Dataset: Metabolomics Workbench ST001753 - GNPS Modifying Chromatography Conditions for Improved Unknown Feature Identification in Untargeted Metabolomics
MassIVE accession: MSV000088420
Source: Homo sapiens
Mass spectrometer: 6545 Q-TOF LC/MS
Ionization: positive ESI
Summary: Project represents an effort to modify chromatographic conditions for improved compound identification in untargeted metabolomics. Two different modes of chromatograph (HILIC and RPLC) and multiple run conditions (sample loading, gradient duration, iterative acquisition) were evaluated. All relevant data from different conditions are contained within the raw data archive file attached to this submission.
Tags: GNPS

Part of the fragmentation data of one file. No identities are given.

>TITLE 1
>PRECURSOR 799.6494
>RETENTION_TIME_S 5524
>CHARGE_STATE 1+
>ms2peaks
184.073,1000
185.075,124
799.645,424
//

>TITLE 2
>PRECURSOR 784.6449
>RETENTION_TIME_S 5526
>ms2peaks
184.073,1000
264.267,67
586.591,46
604.601,130
766.653,125
767.655,26
//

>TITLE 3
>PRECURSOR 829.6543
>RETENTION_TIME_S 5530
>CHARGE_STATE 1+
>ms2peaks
86.096,91
124.997,29
184.072,1000
185.077,103
186.074,43
206.022,44
281.264,26
546.354,233
547.360,514
548.357,32
667.632,27
701.279,24
797.412,47
797.620,75
799.466,32
811.598,28
811.670,50
829.651,361
//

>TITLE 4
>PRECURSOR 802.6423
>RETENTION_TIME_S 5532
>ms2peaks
184.071,1000
185.079,53
186.081,33
365.362,44
474.376,27
591.593,33
641.619,27
784.569,31
802.638,360
//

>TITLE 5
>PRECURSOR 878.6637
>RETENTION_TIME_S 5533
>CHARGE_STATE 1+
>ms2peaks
184.070,327
286.992,36
544.336,1000
545.347,129
570.353,125
600.509,43
601.516,100
623.514,22
810.607,24
833.567,37
846.634,358
847.277,34
847.649,45
856.567,50
//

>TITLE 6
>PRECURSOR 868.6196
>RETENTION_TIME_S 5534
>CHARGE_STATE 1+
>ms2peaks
184.070,144
185.835,33
511.253,25
523.462,16
526.314,87
544.908,7
545.135,49
573.312,31
595.466,73
612.467,79
806.561,39
809.550,100
810.555,30
868.611,1000
//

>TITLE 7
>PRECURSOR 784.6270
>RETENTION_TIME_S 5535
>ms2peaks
104.106,29
184.072,1000
185.072,31
236.236,49
586.589,21
604.606,55
605.605,39
766.661,72
//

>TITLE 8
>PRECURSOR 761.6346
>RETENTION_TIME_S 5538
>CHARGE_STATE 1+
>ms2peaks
124.997,34
184.072,1000
185.075,189
186.075,66
620.568,33
669.436,25
//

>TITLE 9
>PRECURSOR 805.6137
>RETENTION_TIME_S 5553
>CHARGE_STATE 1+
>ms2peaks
86.060,151
118.074,68
171.114,70
184.072,1000
185.073,185
186.080,71
242.195,61
274.092,77
385.270,625
386.276,542
389.306,57
420.320,171
421.325,232
509.278,70
522.353,218
523.358,281
664.574,104
773.620,98
//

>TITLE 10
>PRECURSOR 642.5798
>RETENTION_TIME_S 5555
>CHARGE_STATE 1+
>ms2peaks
81.069,254
201.122,235
373.316,271
642.580,1000
//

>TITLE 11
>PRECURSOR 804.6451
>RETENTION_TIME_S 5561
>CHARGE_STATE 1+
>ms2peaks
97.101,36
146.982,22
184.072,1000
185.076,144
186.078,96
187.079,51
206.017,85
385.270,59
522.354,166
524.366,31
719.468,35
745.472,35
745.505,28
772.629,33
804.638,775
//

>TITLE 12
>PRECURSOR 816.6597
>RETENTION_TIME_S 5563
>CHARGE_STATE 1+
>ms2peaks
184.073,1000
185.076,260
186.077,161
187.078,30
//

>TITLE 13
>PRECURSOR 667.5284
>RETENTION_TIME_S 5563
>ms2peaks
74.094,41
165.090,233
175.147,76
177.092,63
193.892,15
369.350,81
370.349,46
631.615,51
631.651,14
632.891,23
649.624,169
650.641,118
650.723,6
667.523,1000
//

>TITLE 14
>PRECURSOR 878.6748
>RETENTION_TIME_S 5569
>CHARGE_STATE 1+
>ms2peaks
289.247,199
810.654,1000
//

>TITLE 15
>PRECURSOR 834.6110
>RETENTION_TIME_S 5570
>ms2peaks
86.097,220
184.070,1000
321.164,169
466.316,190
546.222,390
575.487,423
607.347,166
651.549,48
775.577,370
775.643,42
776.110,24
776.597,435
834.611,373
//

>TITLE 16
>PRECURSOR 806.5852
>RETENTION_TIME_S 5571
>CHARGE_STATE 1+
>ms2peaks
77.040,628
123.117,761
161.092,401
184.074,357
186.077,201
203.179,687
330.286,313
361.269,696
362.269,321
392.275,356
420.314,309
441.413,312
446.294,198
446.341,452
447.340,796
665.579,1000
666.575,278
806.596,917
//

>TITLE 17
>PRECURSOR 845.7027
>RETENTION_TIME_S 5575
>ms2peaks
184.070,1000
586.515,230
845.694,733
//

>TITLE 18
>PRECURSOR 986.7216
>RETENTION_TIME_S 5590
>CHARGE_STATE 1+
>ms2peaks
60.082,85
100.112,147
302.181,141
360.192,172
361.191,50
422.273,304
579.523,107
627.531,1000
628.569,23
657.198,50
750.526,28
768.553,335
769.554,55
769.949,75
940.424,102
986.725,956
//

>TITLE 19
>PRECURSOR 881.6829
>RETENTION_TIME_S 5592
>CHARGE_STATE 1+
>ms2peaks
87.097,265
130.081,192
184.073,712
185.077,266
347.259,168
526.320,192
544.338,398
545.338,1000
570.351,260
603.532,209
604.537,492
615.484,184
621.469,161
655.558,73
685.225,74
846.643,92
849.651,519
881.684,496
//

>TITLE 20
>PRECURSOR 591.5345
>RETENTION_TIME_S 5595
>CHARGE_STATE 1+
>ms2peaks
58.074,121
67.055,376
67.077,30
67.090,11
79.052,12
83.087,33
97.098,85
135.115,68
263.275,41
265.250,12
353.034,115
353.074,11
364.208,36
489.242,56
591.528,1000
//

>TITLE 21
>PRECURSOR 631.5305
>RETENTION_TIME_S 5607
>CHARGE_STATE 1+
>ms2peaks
113.130,47
148.116,20
184.074,21
252.266,19
264.268,97
264.947,15
265.243,18
265.274,68
278.283,25
286.277,32
361.267,7
535.524,9
613.601,103
614.619,22
631.527,1000
//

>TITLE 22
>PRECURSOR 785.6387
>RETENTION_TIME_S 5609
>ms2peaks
86.060,72
86.096,39
104.106,22
109.097,41
184.073,1000
644.609,49
785.641,104
//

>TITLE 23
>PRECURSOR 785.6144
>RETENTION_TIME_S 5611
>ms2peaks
184.072,1000
524.363,20
//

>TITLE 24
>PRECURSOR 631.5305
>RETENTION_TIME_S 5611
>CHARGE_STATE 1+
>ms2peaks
81.071,165
90.977,206
264.267,464
265.235,174
265.268,351
266.277,68
282.274,186
349.268,85
377.010,14
393.383,127
417.362,88
613.521,35
613.602,196
614.618,43
631.532,1000
//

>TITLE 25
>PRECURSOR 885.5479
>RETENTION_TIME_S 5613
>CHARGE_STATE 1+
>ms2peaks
246.090,49
283.015,543
283.080,12
342.254,99
538.299,45
576.326,15
582.294,30
591.392,26
599.352,61
603.514,56
604.523,52
615.362,34
625.506,87
627.536,39
716.608,58
735.481,28
885.546,1000
//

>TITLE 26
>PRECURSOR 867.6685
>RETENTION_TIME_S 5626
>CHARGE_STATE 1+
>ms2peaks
60.081,30
67.054,22
184.072,927
185.076,260
249.112,27
604.233,36
808.587,21
844.143,26
867.666,1000
//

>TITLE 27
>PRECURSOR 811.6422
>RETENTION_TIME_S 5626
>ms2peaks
98.982,36
104.104,23
184.072,1000
185.075,40
369.346,28
670.623,44
752.595,22
//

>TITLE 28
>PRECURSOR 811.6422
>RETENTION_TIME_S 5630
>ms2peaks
86.097,33
95.085,23
125.001,24
166.059,31
184.073,1000
752.587,28
//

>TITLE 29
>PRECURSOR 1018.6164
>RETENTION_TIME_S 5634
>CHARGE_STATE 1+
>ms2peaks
278.992,104
324.998,1000
326.002,405
445.921,25
572.434,20
673.171,31
685.371,59
686.374,74
863.479,29
885.533,23
1018.611,589
//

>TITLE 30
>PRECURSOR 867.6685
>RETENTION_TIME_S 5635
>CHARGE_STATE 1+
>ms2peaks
87.098,23
124.999,54
184.072,809
185.075,156
185.113,23
363.974,30
375.020,19
585.436,18
598.454,32
867.664,1000
//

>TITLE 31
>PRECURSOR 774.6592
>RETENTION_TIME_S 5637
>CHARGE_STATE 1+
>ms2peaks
46.065,125
149.131,141
161.134,77
176.920,77
184.073,876
185.076,69
264.272,77
516.370,87
615.626,262
632.628,178
633.566,78
633.635,1000
634.645,100
666.655,48
678.921,43
696.238,59
713.598,68
756.641,187
//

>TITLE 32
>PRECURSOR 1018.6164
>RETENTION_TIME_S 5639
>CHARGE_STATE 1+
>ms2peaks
225.123,21
235.007,36
278.996,21
324.971,30
325.000,1000
326.001,253
559.359,27
685.369,94
686.380,106
687.386,32
804.546,21
814.513,26
923.694,22
1018.615,631
//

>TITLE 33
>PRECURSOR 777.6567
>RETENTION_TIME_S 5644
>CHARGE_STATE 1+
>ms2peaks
86.096,25
124.999,30
130.159,20
184.073,1000
185.075,143
777.655,745
//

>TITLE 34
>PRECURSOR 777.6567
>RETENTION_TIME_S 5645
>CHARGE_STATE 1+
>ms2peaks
86.097,23
130.159,23
184.073,1000
185.075,178
777.654,615
//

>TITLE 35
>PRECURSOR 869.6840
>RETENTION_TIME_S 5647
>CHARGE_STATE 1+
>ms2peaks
184.072,855
185.076,128
869.679,1000
//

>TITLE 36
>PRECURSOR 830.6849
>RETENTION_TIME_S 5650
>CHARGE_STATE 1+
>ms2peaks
124.999,29
184.073,1000
185.076,165
186.076,63
//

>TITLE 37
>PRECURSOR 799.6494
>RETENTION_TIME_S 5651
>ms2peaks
57.070,44
83.084,38
86.095,22
173.133,37
184.073,1000
197.150,24
311.260,20
508.396,21
523.466,24
594.587,20
740.480,21
740.570,193
741.565,20
799.638,630
//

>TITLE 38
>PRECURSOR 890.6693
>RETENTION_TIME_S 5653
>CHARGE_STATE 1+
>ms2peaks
86.094,24
99.079,31
184.070,133
267.269,28
287.231,26
302.168,26
343.312,28
344.310,25
487.385,26
576.503,24
603.536,29
629.545,36
630.537,106
640.595,26
707.582,30
708.599,46
831.579,213
890.661,1000
//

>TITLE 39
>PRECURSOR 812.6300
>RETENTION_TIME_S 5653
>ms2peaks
86.097,23
104.107,21
184.073,1000
185.077,38
//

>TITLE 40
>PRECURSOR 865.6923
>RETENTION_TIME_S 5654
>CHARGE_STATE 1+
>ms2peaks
124.998,22
184.073,890
185.075,128
605.543,27
865.686,1000
//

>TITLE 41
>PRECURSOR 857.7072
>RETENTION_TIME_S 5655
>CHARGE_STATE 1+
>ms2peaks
44.048,67
132.963,56
163.144,59
184.073,1000
186.078,131
209.186,45
283.019,133
371.850,126
376.313,84
435.308,99
474.370,70
522.347,146
540.236,41
558.424,42
593.451,68
612.461,67
814.575,151
822.665,156
//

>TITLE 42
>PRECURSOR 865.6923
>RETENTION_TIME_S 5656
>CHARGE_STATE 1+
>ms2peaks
86.096,44
124.999,27
184.072,1000
185.076,117
605.534,21
865.686,929
//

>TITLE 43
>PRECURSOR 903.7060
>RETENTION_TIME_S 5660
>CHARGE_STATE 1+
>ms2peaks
86.097,25
124.999,54
184.072,795
185.077,105
604.541,21
627.533,136
903.702,1000
//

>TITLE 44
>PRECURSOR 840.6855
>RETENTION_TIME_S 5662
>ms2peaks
86.096,38
184.073,1000
781.617,59
840.686,602
//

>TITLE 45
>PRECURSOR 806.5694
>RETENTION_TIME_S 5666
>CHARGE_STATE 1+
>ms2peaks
184.068,492
184.115,14
186.076,46
524.382,98
806.563,1000
//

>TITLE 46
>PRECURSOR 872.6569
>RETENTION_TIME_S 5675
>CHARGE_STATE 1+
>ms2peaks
314.075,166
423.262,64
601.515,16
603.538,19
628.525,21
629.545,40
778.601,52
779.619,58
805.080,39
813.571,51
814.587,50
826.493,36
837.685,151
838.688,94
839.652,17
840.550,51
863.682,20
872.651,1000
//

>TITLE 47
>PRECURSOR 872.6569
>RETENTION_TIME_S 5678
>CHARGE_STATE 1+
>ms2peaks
120.965,223
146.978,110
179.175,122
181.003,96
304.991,93
325.254,147
403.248,172
439.267,288
590.488,72
613.511,106
795.567,78
804.548,73
813.573,129
825.630,240
838.679,380
839.699,72
855.404,86
872.649,1000
//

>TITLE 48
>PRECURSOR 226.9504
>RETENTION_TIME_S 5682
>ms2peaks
64.975,67
90.977,1000
139.867,85
167.017,265
182.124,123
//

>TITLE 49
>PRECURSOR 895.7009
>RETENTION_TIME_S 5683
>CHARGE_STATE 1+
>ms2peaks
86.096,46
184.072,770
185.077,36
517.348,32
577.531,17
579.521,31
604.538,16
613.481,51
623.470,37
793.556,16
810.494,19
837.663,22
844.693,40
877.718,58
895.695,1000
//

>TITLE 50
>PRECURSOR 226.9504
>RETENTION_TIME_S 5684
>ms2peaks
67.934,54
90.976,1000
91.012,23
150.867,258
150.900,29
182.914,190
//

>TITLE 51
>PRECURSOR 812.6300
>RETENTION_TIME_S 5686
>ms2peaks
83.086,20
184.073,1000
204.037,32
449.349,22
671.631,70
812.622,347
//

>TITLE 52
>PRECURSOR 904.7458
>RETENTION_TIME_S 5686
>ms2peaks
184.073,361
185.077,128
341.303,92
463.339,43
489.361,69
575.499,172
587.464,72
588.479,38
589.483,79
613.481,126
615.495,58
627.533,1000
628.539,249
745.598,250
746.604,81
837.688,52
851.705,41
869.722,244
//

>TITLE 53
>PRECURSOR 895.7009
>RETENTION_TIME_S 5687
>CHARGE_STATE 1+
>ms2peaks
98.983,55
105.070,35
175.105,30
184.072,802
185.078,54
226.948,31
283.017,38
348.288,36
369.268,38
389.296,39
527.339,29
550.484,30
617.527,32
639.484,47
653.497,39
809.529,38
877.726,48
895.696,1000
//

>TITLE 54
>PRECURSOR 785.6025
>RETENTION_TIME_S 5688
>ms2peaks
184.073,1000
185.076,78
505.388,21
//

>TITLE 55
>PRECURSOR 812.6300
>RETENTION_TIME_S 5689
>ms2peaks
125.002,39
184.073,1000
185.076,71
186.079,33
206.018,24
365.295,21
546.360,28
671.633,55
812.619,346
//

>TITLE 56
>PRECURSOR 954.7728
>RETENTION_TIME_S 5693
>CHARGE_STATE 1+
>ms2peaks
46.065,273
291.201,259
296.130,231
306.315,259
308.206,507
325.214,236
477.343,294
529.372,245
575.504,496
577.514,1000
601.511,892
602.524,275
603.532,964
637.479,536
663.493,316
809.669,264
901.720,776
919.730,742
//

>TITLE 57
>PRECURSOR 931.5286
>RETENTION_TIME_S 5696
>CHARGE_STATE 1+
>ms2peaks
46.067,19
286.988,185
301.210,16
309.224,17
332.266,28
333.200,23
478.341,17
577.517,16
578.527,23
604.528,39
614.487,15
640.497,17
647.255,17
863.706,25
878.740,22
896.692,14
896.748,31
931.526,1000
//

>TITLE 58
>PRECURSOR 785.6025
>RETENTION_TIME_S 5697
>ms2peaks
86.096,59
104.106,30
184.072,1000
185.074,45
432.308,21
529.376,33
586.488,22
//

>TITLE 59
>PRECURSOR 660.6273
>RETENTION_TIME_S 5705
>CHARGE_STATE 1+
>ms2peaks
161.130,24
255.208,17
264.270,15
279.283,13
287.231,13
297.214,23
307.027,19
320.865,12
321.048,17
341.296,19
349.062,34
386.915,21
504.959,15
536.402,15
596.523,17
615.111,25
616.349,29
660.626,1000
//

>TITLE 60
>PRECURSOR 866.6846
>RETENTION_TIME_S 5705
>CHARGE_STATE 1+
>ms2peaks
71.086,86
146.981,461
184.072,1000
185.074,124
573.487,68
574.483,69
604.535,44
661.604,74
669.669,59
683.599,202
684.598,33
765.576,60
806.622,54
807.581,441
832.580,48
848.737,27
849.637,34
853.697,31
//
